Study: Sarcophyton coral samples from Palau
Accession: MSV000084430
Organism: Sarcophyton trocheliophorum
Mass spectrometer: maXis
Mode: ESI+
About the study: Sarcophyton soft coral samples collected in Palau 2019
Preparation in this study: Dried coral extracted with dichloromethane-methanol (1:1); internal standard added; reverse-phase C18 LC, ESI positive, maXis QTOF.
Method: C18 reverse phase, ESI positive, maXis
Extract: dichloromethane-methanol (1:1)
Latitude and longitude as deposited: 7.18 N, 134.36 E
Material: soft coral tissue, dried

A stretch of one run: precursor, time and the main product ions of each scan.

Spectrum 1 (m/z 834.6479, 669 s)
strong (>30%): 834.6488
weak (<5%): 496.3223 831.6154

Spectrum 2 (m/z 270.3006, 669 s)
strong (>30%): 186.1997 270.3005
medium (5-30%): 226.2330
weak (<5%): 102.0931 119.0558 148.0615 170.1689 184.1855 187.2071 213.0937 230.1228 254.2340 268.2422

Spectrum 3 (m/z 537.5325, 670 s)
strong (>30%): 282.2646
medium (5-30%): 281.2808 283.2675 299.2924 300.2987
weak (<5%): 158.9936 256.2473 262.2346 264.2581 284.2711 298.1752 535.2571 535.3321 535.5074 537.5283

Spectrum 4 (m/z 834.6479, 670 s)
strong (>30%): 834.6477
weak (<5%): 831.6232

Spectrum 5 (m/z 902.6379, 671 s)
strong (>30%): 834.6465 835.6539
medium (5-30%): 836.6545
weak (<5%): 339.1937 593.2339 594.2464 623.2253 626.2548 628.2529 837.6573 856.6312 857.6409 899.6665 900.6039 900.6945

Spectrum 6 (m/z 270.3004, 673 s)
strong (>30%): 186.1988 270.2997
medium (5-30%): 226.2344 268.2473
weak (<5%): 97.0680 102.0936 105.0378 132.9553 184.1832 187.2046 209.1358 227.2376 230.1172 256.2502

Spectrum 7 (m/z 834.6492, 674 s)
strong (>30%): 834.6472
weak (<5%): 128.1144 210.1663 224.1860 226.9351 247.1517 369.3423 506.3238 563.4606 706.5870 709.5645 768.5637 820.6301 830.6113 831.1188 831.6058 831.7037 832.5926 832.6437

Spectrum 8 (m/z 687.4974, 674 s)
strong (>30%): 279.1051 685.4363 687.4960
medium (5-30%): 280.1084
weak (<5%): 121.0702 135.0862 137.1013 148.0587 149.1062 163.1228 196.1476 207.1187 224.1827 281.1104 355.1748 620.5530 670.5673 684.4502 684.5270 684.6037 685.5145 685.5620

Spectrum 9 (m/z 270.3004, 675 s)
strong (>30%): 186.1990 270.2997
medium (5-30%): 187.2018 226.2343 268.2468
weak (<5%): 85.0664 97.0682 102.0956 147.0886 184.1811 230.1235

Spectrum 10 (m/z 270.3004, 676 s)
strong (>30%): 186.1997 270.3002
medium (5-30%): 187.2010 226.2345
weak (<5%): 93.0352 97.0667 100.0797 102.0945 114.1007 184.1804 230.1198 251.1114 254.2305

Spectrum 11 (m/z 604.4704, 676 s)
strong (>30%): 196.0727 604.4685
medium (5-30%): 197.0756 222.0912 349.2603 601.4880
weak (<5%): 95.0530 97.0654 152.0117 175.1290 179.1202 223.0922 296.3214 327.2214 350.2610 352.3861 602.3820 602.4858 602.5565

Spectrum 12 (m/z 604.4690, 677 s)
strong (>30%): 196.0726 604.4675
medium (5-30%): 197.0749 222.0909 349.2621 601.4812 602.4905
weak (<5%): 201.1400 207.0897 210.0907 327.2163 350.2682 602.5527

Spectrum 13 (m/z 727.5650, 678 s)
strong (>30%): 319.1768 727.5659
medium (5-30%): 320.1797 588.5308 589.5336 685.4376 686.4430 724.5668 725.5790
weak (<5%): 104.0738 109.0669 147.0908 165.0665 283.2323 314.1754 315.1786 349.1896 428.3619 470.3151 590.5370 687.4357 725.4921

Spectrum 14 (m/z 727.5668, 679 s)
strong (>30%): 319.1764 727.5660
medium (5-30%): 104.0757 320.1806 349.1870 685.4398 686.4380 724.5684 725.5800
weak (<5%): 131.0558 132.0742 161.1032 301.1989 321.1821 331.1864 383.3611 384.3686 588.5312 589.5408 687.4416 723.5608 725.6670

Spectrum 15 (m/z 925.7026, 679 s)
strong (>30%): 925.7013
medium (5-30%): 626.2230 627.2151 643.2290 644.2322 645.2331 646.2357 921.6939 922.7064 923.5329
weak (<5%): 583.1974 584.2034 585.1977 593.1893 595.1930 625.2167 628.2242 649.2140 905.5248 906.5266 922.5364 923.7064

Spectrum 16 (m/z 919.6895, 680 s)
strong (>30%): 919.6926
medium (5-30%): 551.2621 625.2205 626.2228 627.2240 639.2825 643.2313 644.2323 645.2259 917.6014
weak (<5%): 226.9343 552.2691 583.2065 593.2010 621.2682 623.2514 628.2319 640.2839 642.2271 646.2320 903.5246 904.5272

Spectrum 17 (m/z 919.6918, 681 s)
strong (>30%): 625.2209 626.2224 643.2328 919.6902
medium (5-30%): 551.2651 552.2748 621.2772 627.2192 628.2255 639.2798 640.2855 642.2225 644.2324 645.2315 903.5204 917.5861 917.6462
weak (<5%): 584.2147 593.1971 622.2706 646.2344 905.5300

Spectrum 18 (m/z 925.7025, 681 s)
strong (>30%): 625.2220 626.2250 627.2202 645.2311 925.7006
medium (5-30%): 583.2100 593.1926 594.2005 628.2209 629.2223 643.2332 644.2336 646.2446 904.5398 905.5211 906.5304 922.5417 923.5312
weak (<5%): 585.2084 595.1885 642.2294 921.6902

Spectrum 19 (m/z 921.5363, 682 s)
strong (>30%): 625.2201 626.2250 627.2197 643.2302
medium (5-30%): 583.2108 593.1935 628.2186 642.2235 644.2318 645.2311 903.5227 904.5259 919.6902 921.5348
weak (<5%): 565.1926 595.1896 621.2772 622.2742 639.2834 646.2354 905.5264 918.5842

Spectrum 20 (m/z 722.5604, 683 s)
strong (>30%): 722.5592
medium (5-30%): 104.0747 132.0746 685.4370 719.5656
weak (<5%): 105.0088 105.0794 165.0663 178.0847 224.1855 225.1823 226.9308 319.1753 341.2026 421.3166 463.3489 655.4790 655.5687 686.4393 720.5297 720.5733 720.6612

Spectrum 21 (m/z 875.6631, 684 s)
strong (>30%): 875.6639
medium (5-30%): 533.2473 534.2521 593.2767 594.2792 872.5849 873.5911
weak (<5%): 104.0741 207.9754 224.1846 357.1507 491.3216 535.2586 592.2680 595.2796 603.2870 728.8196 811.4587 812.4722 871.5783 872.1780 873.1169

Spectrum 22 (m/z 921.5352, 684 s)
strong (>30%): 625.2220 626.2261 627.2195 643.2287
medium (5-30%): 583.2117 593.1970 621.2646 622.2780 628.2200 639.2791 640.2808 642.2303 644.2341 645.2279 903.5182 904.5341 905.5212 918.5958 918.6447 919.6923 921.5365
weak (<5%): 589.2368

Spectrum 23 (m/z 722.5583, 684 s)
strong (>30%): 722.5593
medium (5-30%): 104.0743 132.0731 685.4384
weak (<5%): 105.0773 135.0874 149.1057 165.0664 224.1794 319.1772 357.1596 467.3518 472.3588 497.2749 591.5543 598.5143 678.5546 686.4417 719.5073 719.5583 720.5748 720.6494

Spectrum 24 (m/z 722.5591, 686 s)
strong (>30%): 722.5601
medium (5-30%): 104.0748 132.0735 685.4359
weak (<5%): 135.0863 165.0714 178.0847 224.1868 225.1705 293.1917 301.1918 337.1584 349.1841 357.1559 359.2822 383.3730 384.3580 591.5567 686.4545 719.5432 720.5419 720.7070

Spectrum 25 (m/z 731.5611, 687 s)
strong (>30%): 349.1880 731.5648
medium (5-30%): 350.1960 351.1974 428.3636 728.5934 729.5443 729.5977
weak (<5%): 105.0386 121.0690 147.0908 201.1434 203.1597 238.1256 257.2063 365.2613 381.3402 383.3562 429.3654 463.3231 603.4592 728.5189

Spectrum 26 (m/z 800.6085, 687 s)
strong (>30%): 800.6071
medium (5-30%): 104.0747 132.0728 184.0510 797.5839 798.5967
weak (<5%): 105.0773 178.0839 185.0549 201.1411 226.9271 291.1464 355.1736 357.1932 359.2038 419.2364 428.3750 472.3547 563.4443 738.5124 797.5290 797.6436

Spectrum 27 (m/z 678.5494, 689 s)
strong (>30%): 614.5490 678.5490
medium (5-30%): 165.0673 331.2502 358.2982 422.2993 423.3046 615.5547 675.5977 676.5859
weak (<5%): 136.0453 332.2534 349.2671 359.2991 360.3148 383.3567 405.2922 424.3036 541.4596 542.4559 675.5231 676.5264

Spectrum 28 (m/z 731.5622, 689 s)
strong (>30%): 349.1889 731.5637
medium (5-30%): 350.1942 428.3655 728.5547 728.5962 729.5751 729.5974
weak (<5%): 147.0888 149.1049 159.0922 175.1281 226.9322 283.2224 331.2542 381.2976 381.3490 383.3546 384.3687 429.3693 603.4560 687.4445

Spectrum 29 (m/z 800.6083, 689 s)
strong (>30%): 800.6069
medium (5-30%): 104.0753 132.0751
weak (<5%): 72.9905 86.0600 184.0504 195.0988 226.9359 355.1817 452.3513 472.3632 544.3534 685.4579 729.5090 729.5530 737.5079 738.5146 758.5897 797.5295 797.5927 797.6426 798.5894

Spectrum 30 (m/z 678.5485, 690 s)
strong (>30%): 422.2981 678.5485
medium (5-30%): 165.0665 331.2542 358.2976 423.3056 614.5479 615.5490
weak (<5%): 135.0532 135.0892 136.0454 150.0608 179.1219 332.2539 356.3783 359.3018 360.3151 424.2982 616.5581 675.5059 675.5993 676.5832

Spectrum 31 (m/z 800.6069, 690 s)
strong (>30%): 800.6076
medium (5-30%): 104.0750 132.0732 184.0510 452.3525 798.5864
weak (<5%): 109.0679 133.0796 158.9363 199.0110 355.1776 415.2766 454.3672 460.1835 604.4619 711.5154 733.5582 736.5778 738.5071 796.6243 797.5331 797.6329

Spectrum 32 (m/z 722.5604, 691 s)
strong (>30%): 722.5598
medium (5-30%): 104.0744 132.0724 196.0740 685.4313 719.5636 720.5731
weak (<5%): 105.0729 128.1081 178.0858 184.0486 224.1855 301.1935 349.2632 357.1920 472.3652 492.3455 546.4737 686.4437 719.3598 719.6709 720.6350

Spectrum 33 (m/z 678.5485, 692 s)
strong (>30%): 422.2979 614.5476 678.5494
medium (5-30%): 165.0662 331.2506 358.2978 423.3016 615.5515 675.5912
weak (<5%): 84.9940 136.0438 220.1466 248.1820 332.2509 359.3009 424.3055 541.4592 609.4844 616.5618 663.5231 675.4976 676.5511

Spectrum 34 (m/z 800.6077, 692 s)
strong (>30%): 800.6085
medium (5-30%): 104.0741 132.0728 452.3550 797.5287 798.5940
weak (<5%): 135.0901 178.0851 184.0561 226.9286 338.1854 353.1633 355.1804 356.1884 371.2461 393.2275 453.3576 533.2507 603.4520 738.5023 781.5983 797.5977

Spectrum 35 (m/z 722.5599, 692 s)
strong (>30%): 722.5583
medium (5-30%): 104.0746 132.0731 685.4357 719.5647 720.5902
weak (<5%): 85.0656 105.0769 130.0711 133.0764 178.0825 196.0738 197.0765 224.1820 245.2058 319.1787 373.1822 438.2973 472.3668 686.4438 718.5599 719.4956

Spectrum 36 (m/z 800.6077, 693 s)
strong (>30%): 800.6088
medium (5-30%): 104.0741 132.0727 355.1783 452.3580 798.5905
weak (<5%): 178.0868 184.0511 185.0506 202.0374 338.1703 353.1639 356.1854 371.2454 415.2726 425.3295 453.3623 519.4351 738.5063 796.5511 797.5308 797.6485

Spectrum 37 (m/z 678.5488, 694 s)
strong (>30%): 422.3010 614.5466 678.5510
medium (5-30%): 165.0667 307.1376 331.2523 332.2551 358.2976 423.3067 424.3022 541.4579 615.5508 675.5861 676.5339
weak (<5%): 99.0106 158.9366 279.1038 359.2928 542.4603 543.4641 616.5583 675.4877

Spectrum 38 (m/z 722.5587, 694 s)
strong (>30%): 722.5598
medium (5-30%): 104.0744 132.0738 685.4388 719.5643 720.5729
weak (<5%): 86.0632 90.9452 128.1125 147.0890 149.0341 178.0858 188.0874 224.1837 311.1356 463.2997 470.3239 490.3725 522.5217 678.5443 686.4471 719.4733

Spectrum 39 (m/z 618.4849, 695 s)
strong (>30%): 210.0892 618.4850
medium (5-30%): 211.0921 477.9863 540.0054 558.0140 615.4681 615.5781 616.5829
weak (<5%): 158.9391 331.9498 359.2194 375.2763 393.9628 413.9697 415.9642 455.9907 475.9897 478.9764 541.0009 559.0160 616.4681

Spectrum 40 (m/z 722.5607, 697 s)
strong (>30%): 722.5594
medium (5-30%): 104.0749 132.0739 349.1895 463.2966 685.4402 719.5521 720.5620
weak (<5%): 105.0799 161.1059 169.0246 224.1797 225.1888 374.2914 464.3018 466.3169 468.3221 551.5052 587.4954 590.5460 591.5361 686.4387

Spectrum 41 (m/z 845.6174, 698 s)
strong (>30%): 845.6169
medium (5-30%): 279.0717 297.0818 785.6020 842.6559 843.6557
weak (<5%): 217.0698 233.0616 235.0708 280.0682 298.0848 355.1777 357.1952 371.1719 621.3810 673.4669 709.5730 730.5283 733.4852 734.4887 786.6052 787.6148

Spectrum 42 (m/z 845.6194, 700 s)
strong (>30%): 845.6168
medium (5-30%): 279.0725 297.0828 785.5939 786.5982 842.6572 843.6602
weak (<5%): 207.0825 224.1775 235.0779 261.0588 280.0740 298.0830 305.1606 561.3491 673.4649 709.5663 730.5250 733.5002 734.4980 787.6138 843.5199

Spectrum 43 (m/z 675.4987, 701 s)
strong (>30%): 293.1222 675.4985
medium (5-30%): 294.1263
weak (<5%): 186.1284 293.2003 295.1282 357.1905 422.2939 613.4467 614.5508 615.5458 617.4709 672.5347 673.5446

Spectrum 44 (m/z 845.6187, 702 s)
strong (>30%): 845.6180
medium (5-30%): 279.0731 297.0848 785.5966 842.6558 843.6537
weak (<5%): 224.1808 226.9305 235.0808 251.0791 280.0750 673.4670 674.4773 709.5651 710.5561 733.4987 734.4966 774.5687 780.5344 781.5466 786.5974 787.6057

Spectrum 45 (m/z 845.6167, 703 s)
strong (>30%): 845.6178
medium (5-30%): 279.0715 297.0826 842.6538 843.6509
weak (<5%): 128.1150 207.0807 217.0655 233.0644 235.0776 251.0747 280.0752 355.1772 527.4081 561.3407 673.4644 709.5611 733.4911 734.4898 785.5933 786.6008 787.5833

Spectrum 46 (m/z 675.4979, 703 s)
strong (>30%): 293.1218 675.5001
medium (5-30%): 294.1276 422.2981 614.5430 615.4515 673.5524
weak (<5%): 137.1035 147.0877 158.9412 161.1379 186.1227 248.1901 295.1306 356.3850 531.4355 615.5634 618.4765 672.5010 673.0001 673.5054 673.6231

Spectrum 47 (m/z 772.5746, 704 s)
strong (>30%): 772.5725
medium (5-30%): 104.0741 769.6031 770.6049
weak (<5%): 97.0692 123.0907 132.0722 163.9896 184.0527 228.1814 329.2313 347.2437 365.2592 381.3488 447.1940 633.5227 711.4811 731.4949 733.5205 755.5824 769.5044 770.4874

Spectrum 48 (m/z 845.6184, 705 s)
strong (>30%): 845.6169
medium (5-30%): 279.0719 297.0828 733.4945 785.5944
weak (<5%): 205.0704 217.0643 233.0671 235.0742 251.0866 261.0616 298.0854 561.3333 673.4644 674.4432 709.5616 734.4969 786.5966 787.6050 842.6566 843.6354 843.6663

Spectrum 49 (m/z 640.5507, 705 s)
strong (>30%): 638.5329 640.5507
medium (5-30%): 84.9945 261.0891 297.1907 637.5384 638.4849
weak (<5%): 95.0533 99.0125 107.0529 117.0217 144.0744 151.1229 195.1553 207.1559 234.0963 295.1821 296.1779 325.2247 356.2653 437.1951 638.6395

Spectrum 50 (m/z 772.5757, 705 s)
strong (>30%): 772.5761
medium (5-30%): 104.0740 132.0759 163.9833 363.2068 387.2447 711.4769 731.4974 770.5866
weak (<5%): 95.0510 121.0715 184.0501 226.9292 330.2397 365.2596 371.2518 375.2419 376.2444 671.4755 703.5248 732.5082 769.6141

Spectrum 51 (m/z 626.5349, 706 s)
strong (>30%): 623.0357 626.5341
medium (5-30%): 99.0106 100.0155 311.2080 355.0588 606.6163 624.0351
weak (<5%): 83.0514 84.9930 109.0711 144.0739 157.0241 191.1573 239.2227 311.2675 356.2526 371.2965 541.0073 607.6246 623.4789 624.5726

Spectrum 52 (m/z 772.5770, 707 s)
strong (>30%): 772.5751
medium (5-30%): 104.0749 120.9360 132.0733 363.2108 731.4966 769.6170 770.5888
weak (<5%): 163.9846 331.2585 364.2058 371.2454 375.2853 455.2271 463.2069 631.9357 633.5231 651.5427 703.5482 711.4846 732.5085 769.5765

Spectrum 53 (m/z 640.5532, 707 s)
strong (>30%): 638.5380 640.5505
medium (5-30%): 84.9923 123.0870 177.1393 195.1496 261.0924 295.1820 297.1912 298.1969 356.2744 637.5446 638.4687
weak (<5%): 95.0520 99.0102 109.0702 117.0251 144.0783 151.1258 236.1071 310.2992 596.4717

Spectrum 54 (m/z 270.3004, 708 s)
strong (>30%): 186.2001 270.3004
medium (5-30%): 226.2321
weak (<5%): 102.0949 131.0607 184.1829 186.0811 187.2008 213.0943 227.2341 230.1227 268.2438

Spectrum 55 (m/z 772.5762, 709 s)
strong (>30%): 772.5754
medium (5-30%): 104.0744 731.5032 769.6117 770.6096
weak (<5%): 132.0719 163.9845 251.1039 255.1927 355.1783 362.9177 363.2041 365.2490 371.2484 437.1871 449.3467 471.3323 633.5187 703.5406 711.4802 712.4885 732.5040

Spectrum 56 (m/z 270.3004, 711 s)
strong (>30%): 270.3006
medium (5-30%): 102.0934 186.1985 187.2028 226.2332 268.2421
weak (<5%): 83.0494 95.0537 100.0799 184.1811 201.1033 227.2346

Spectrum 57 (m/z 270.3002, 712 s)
strong (>30%): 270.3003
medium (5-30%): 102.0941 186.1979 226.2333 227.2369 268.2482
weak (<5%): 83.0474 87.0701 105.0377 122.0762 184.1834 204.0371 254.2367

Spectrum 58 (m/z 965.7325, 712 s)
strong (>30%): 965.7343
weak (<5%): 310.2693 311.2717 688.2883 800.6098 961.7585 963.7147

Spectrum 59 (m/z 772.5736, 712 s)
strong (>30%): 772.5722
medium (5-30%): 104.0743 711.4834 769.6140
weak (<5%): 97.0703 132.0737 163.9808 178.0847 214.1303 226.9331 237.0553 357.2644 365.2591 612.5688 633.5274 712.4858 731.4915 732.4968 757.6624 769.5570 770.5883 770.6259

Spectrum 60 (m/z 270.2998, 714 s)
strong (>30%): 186.1996 270.3000
medium (5-30%): 226.2337 227.2364 254.2314
weak (<5%): 85.0657 105.0382 111.0838 142.1335 184.1832 187.2003

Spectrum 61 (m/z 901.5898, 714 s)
strong (>30%): 591.2591 592.2643 623.2828 901.5882
medium (5-30%): 531.2365 532.2493 559.2315 563.2665 564.2673 593.2627 622.2808 624.2943 625.2939 869.5616 870.5634 899.6882
weak (<5%): 549.2402 558.2355 560.2372 871.5659 897.6905 898.6937

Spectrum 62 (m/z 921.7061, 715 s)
strong (>30%): 921.7039
medium (5-30%): 625.2219 645.2680
weak (<5%): 310.2705 537.2208 579.2571 608.2597 613.2508 623.2698 626.2246 627.2133 628.2184 639.2847 640.2883 643.2315 644.2388 646.2716 886.5629 918.5798 918.6759 919.5974 919.6744

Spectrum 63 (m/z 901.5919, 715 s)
strong (>30%): 591.2577 592.2607 623.2847 901.5898
medium (5-30%): 531.2417 559.2298 560.2323 563.2634 593.2681 622.2772 624.2890 869.5641 870.5649
weak (<5%): 532.2397 561.2333 564.2653 575.2630 590.2670 625.2991 871.5733 898.6599 899.6973
